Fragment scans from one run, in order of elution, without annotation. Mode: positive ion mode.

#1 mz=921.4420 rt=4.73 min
m/z | Intensität
---: | ---:
921.436 | 0.68
918.503 | 0.01
877.332 | 0.01
643.291 | 1.00
641.247 | 0.01
622.306 | 0.02
301.141 | 0.16

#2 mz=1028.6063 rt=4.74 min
m/z | Intensität
---: | ---:
1028.614 | 0.14
638.336 | 0.48
621.310 | 1.00
619.330 | 0.01
565.249 | 0.07
509.182 | 0.04
391.288 | 0.02
335.177 | 0.01

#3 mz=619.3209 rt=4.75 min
m/z | Intensität
---: | ---:
602.333 | 0.27
565.243 | 1.00
509.179 | 1.00
431.137 | 0.28
372.751 | 0.17
335.183 | 0.16
271.215 | 0.07

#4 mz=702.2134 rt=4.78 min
m/z | Intensität
---: | ---:
702.214 | 1.00
685.187 | 0.03
667.174 | 0.17
651.144 | 0.03
644.297 | 0.02
643.295 | 0.01
519.139 | 0.04
503.108 | 0.02
463.132 | 0.02
445.120 | 0.47
429.089 | 0.45
371.101 | 0.63
355.070 | 0.61
341.018 | 0.27
315.093 | 0.04
297.082 | 0.11
281.051 | 0.18
266.999 | 0.11
223.063 | 0.15
207.032 | 0.04
149.044 | 0.01
147.066 | 0.02

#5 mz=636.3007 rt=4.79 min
m/z | Intensität
---: | ---:
636.299 | 0.05
621.374 | 0.05
621.326 | 0.36
621.287 | 0.17
619.295 | 1.00
619.266 | 0.06
589.275 | 0.03
565.260 | 0.18
565.232 | 0.05
509.166 | 0.10
507.179 | 0.04
358.118 | 0.01
337.174 | 0.06
337.154 | 0.19

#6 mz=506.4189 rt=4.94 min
m/z | Intensität
---: | ---:
489.332 | 0.07
489.296 | 0.12
488.419 | 0.03
488.381 | 0.05
446.369 | 0.42
445.359 | 0.05
433.241 | 0.06
428.369 | 0.11
428.351 | 0.05
418.407 | 0.04
418.374 | 0.19
417.380 | 0.08
404.362 | 0.11
399.116 | 0.13
390.310 | 0.05
377.193 | 0.04
362.292 | 0.05
348.284 | 0.04
306.228 | 0.03
208.142 | 0.06
116.142 | 0.04
88.112 | 1.00

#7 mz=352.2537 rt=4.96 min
m/z | Intensität
---: | ---:
352.249 | 0.40
335.293 | 0.08
74.098 | 1.00

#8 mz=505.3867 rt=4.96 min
m/z | Intensität
---: | ---:
505.382 | 1.00
488.341 | 0.31
487.374 | 0.07
487.351 | 0.04
445.362 | 0.40
432.284 | 0.06
427.391 | 0.08
427.363 | 0.12
417.373 | 0.39
403.368 | 0.08
399.357 | 0.25
361.272 | 0.06
347.267 | 0.06
333.244 | 0.07
291.195 | 0.03
277.204 | 0.05
277.177 | 0.03
249.192 | 0.05
203.111 | 0.06
183.104 | 0.05
137.068 | 0.11
129.054 | 0.02

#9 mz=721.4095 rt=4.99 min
m/z | Intensität
---: | ---:
721.407 | 1.00
704.427 | 0.05
690.158 | 0.01
686.455 | 0.04
662.471 | 0.07
662.444 | 0.06
451.213 | 0.03
443.306 | 0.05
443.286 | 0.03
442.286 | 0.04
302.139 | 0.02
301.134 | 0.05
184.078 | 0.03
184.068 | 0.02
101.108 | 0.30
101.074 | 0.04
100.108 | 0.01
97.077 | 0.07
59.062 | 0.02

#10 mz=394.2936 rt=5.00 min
m/z | Intensität
---: | ---:
359.187 | 0.07
281.161 | 0.06
280.172 | 0.25
152.035 | 0.32
151.030 | 1.00
150.027 | 0.91
149.024 | 0.44
116.153 | 0.08
115.080 | 0.08

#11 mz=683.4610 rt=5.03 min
m/z | Intensität
---: | ---:
683.460 | 1.00
666.460 | 0.03
666.332 | 0.01
623.474 | 0.01
623.444 | 0.02
623.333 | 0.07
623.304 | 0.14
623.266 | 0.01
622.298 | 0.05
620.563 | 0.01
567.264 | 0.04
567.229 | 0.02
511.202 | 0.02
504.106 | 0.03
455.116 | 0.01
301.142 | 0.02
59.062 | 0.06

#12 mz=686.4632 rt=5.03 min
m/z | Intensität
---: | ---:
686.464 | 0.15
675.559 | 0.07
675.534 | 0.08
645.301 | 0.09
645.270 | 0.01
638.443 | 0.03
514.453 | 0.02
408.306 | 0.02
391.285 | 1.00
296.172 | 0.02
279.158 | 0.35
261.147 | 0.03
205.085 | 0.08
184.074 | 0.03
167.033 | 0.07
149.022 | 0.23
113.134 | 0.02

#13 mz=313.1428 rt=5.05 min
m/z | Intensität
---: | ---:
313.139 | 0.68
295.229 | 0.09
205.082 | 0.39
149.045 | 0.03
149.024 | 1.00
121.030 | 0.02
91.056 | 0.79
65.041 | 0.08

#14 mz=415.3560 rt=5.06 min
m/z | Intensität
---: | ---:
415.360 | 1.00
398.380 | 0.18
341.311 | 0.51
295.201 | 0.03
205.127 | 0.03
191.107 | 0.20
151.073 | 0.52
119.092 | 0.07
85.069 | 0.09
81.064 | 0.02

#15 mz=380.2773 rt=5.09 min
m/z | Intensität
---: | ---:
380.276 | 0.32
363.297 | 0.05
279.154 | 0.03
251.045 | 0.07
149.022 | 0.07
102.128 | 1.00
60.082 | 0.04

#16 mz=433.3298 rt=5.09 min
m/z | Intensität
---: | ---:
433.326 | 1.00
416.251 | 0.02
416.199 | 0.04
307.194 | 0.06
289.183 | 0.05
275.176 | 0.04
275.161 | 0.06
167.027 | 0.03
149.021 | 0.28
141.170 | 0.01
141.160 | 0.04
127.149 | 0.10
85.106 | 0.02
85.100 | 0.07
71.089 | 0.10
57.072 | 0.06

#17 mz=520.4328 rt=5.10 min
m/z | Intensität
---: | ---:
520.425 | 1.00
503.333 | 0.29
503.307 | 0.57
460.383 | 0.12
404.339 | 0.22
385.286 | 0.27
102.129 | 0.25
88.114 | 0.69

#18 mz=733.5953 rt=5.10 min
m/z | Intensität
---: | ---:
733.595 | 0.19
675.541 | 1.00
455.313 | 0.01
184.072 | 0.21

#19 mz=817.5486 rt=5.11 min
m/z | Intensität
---: | ---:
817.547 | 1.00
800.550 | 0.02
800.518 | 0.04
757.532 | 0.02
744.461 | 0.10
744.434 | 0.03
713.486 | 0.05
697.517 | 0.06
688.392 | 0.47
638.442 | 0.02
632.332 | 0.17
632.296 | 0.01
576.265 | 0.11
526.299 | 0.07
514.452 | 0.01
503.289 | 0.02
470.234 | 0.06
444.211 | 0.01
364.187 | 0.01
219.173 | 0.08
184.070 | 0.01
163.111 | 0.05

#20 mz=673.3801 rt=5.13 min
m/z | Intensität
---: | ---:
638.485 | 0.28
522.389 | 1.00
184.075 | 0.59

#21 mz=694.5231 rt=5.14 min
m/z | Intensität
---: | ---:
694.523 | 1.00
665.009 | 0.01
664.984 | 0.02
579.531 | 0.96
492.490 | 0.02
492.477 | 0.02
474.497 | 0.03
474.469 | 0.04
414.270 | 0.02
413.260 | 0.01
407.258 | 0.02
280.256 | 0.03
74.096 | 0.01

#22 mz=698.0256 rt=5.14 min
m/z | Intensität
---: | ---:
698.018 | 0.06
695.308 | 0.06
695.271 | 0.02
639.460 | 0.09
639.427 | 0.02
638.447 | 1.00
636.418 | 0.03
515.465 | 0.08
514.457 | 0.55
475.480 | 0.02
474.467 | 0.02

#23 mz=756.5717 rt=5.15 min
m/z | Intensität
---: | ---:
756.572 | 0.80
698.552 | 0.14
698.521 | 1.00
664.407 | 0.13
639.443 | 0.50
573.510 | 0.16
545.531 | 0.10
545.502 | 0.99
421.383 | 0.10
301.141 | 0.03
287.234 | 0.03
285.252 | 0.09
184.069 | 0.07
177.156 | 0.07
175.147 | 0.05
149.130 | 0.06
86.100 | 0.05

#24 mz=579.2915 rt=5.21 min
m/z | Intensität
---: | ---:
579.283 | 0.17
301.140 | 1.00

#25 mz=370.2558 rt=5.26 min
m/z | Intensität
---: | ---:
370.256 | 1.00
361.251 | 0.17
262.256 | 0.23
162.950 | 0.10
136.932 | 0.06
104.111 | 0.03
83.088 | 0.02

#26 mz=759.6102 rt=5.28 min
m/z | Intensität
---: | ---:
759.604 | 0.25
701.557 | 1.00
184.073 | 0.20

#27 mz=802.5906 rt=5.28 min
m/z | Intensität
---: | ---:
800.029 | 0.02
784.582 | 1.00
743.459 | 0.03
740.510 | 0.09
723.546 | 0.04
702.554 | 0.01
701.577 | 0.07
701.541 | 0.03
540.489 | 0.02
504.300 | 0.03
184.074 | 0.22

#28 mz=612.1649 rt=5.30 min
m/z | Intensität
---: | ---:
612.163 | 0.90
610.252 | 0.02
595.137 | 0.36
373.079 | 0.06
371.906 | 0.02
371.102 | 0.06
355.071 | 0.81
299.062 | 0.09
297.082 | 0.66
283.045 | 0.01
281.051 | 1.00
267.002 | 0.05
265.010 | 0.02
250.975 | 0.02
248.987 | 0.02
223.060 | 0.24
207.039 | 0.02
207.029 | 0.09

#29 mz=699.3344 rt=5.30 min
m/z | Intensität
---: | ---:
699.334 | 0.09
682.430 | 0.37
640.465 | 0.88
639.457 | 0.09
617.115 | 0.35
601.545 | 0.17
601.518 | 0.65
516.469 | 1.00

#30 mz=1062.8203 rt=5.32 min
m/z | Intensität
---: | ---:
1062.813 | 1.00
899.533 | 0.04
724.570 | 0.17
724.523 | 0.14
723.579 | 0.28
723.544 | 0.17
723.527 | 0.27
723.499 | 0.07
701.578 | 0.34
701.553 | 0.59
665.462 | 0.13
664.466 | 0.49
540.497 | 0.06
540.462 | 0.18
184.074 | 0.10

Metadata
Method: positive mode QTOF
Run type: pooled QC
Data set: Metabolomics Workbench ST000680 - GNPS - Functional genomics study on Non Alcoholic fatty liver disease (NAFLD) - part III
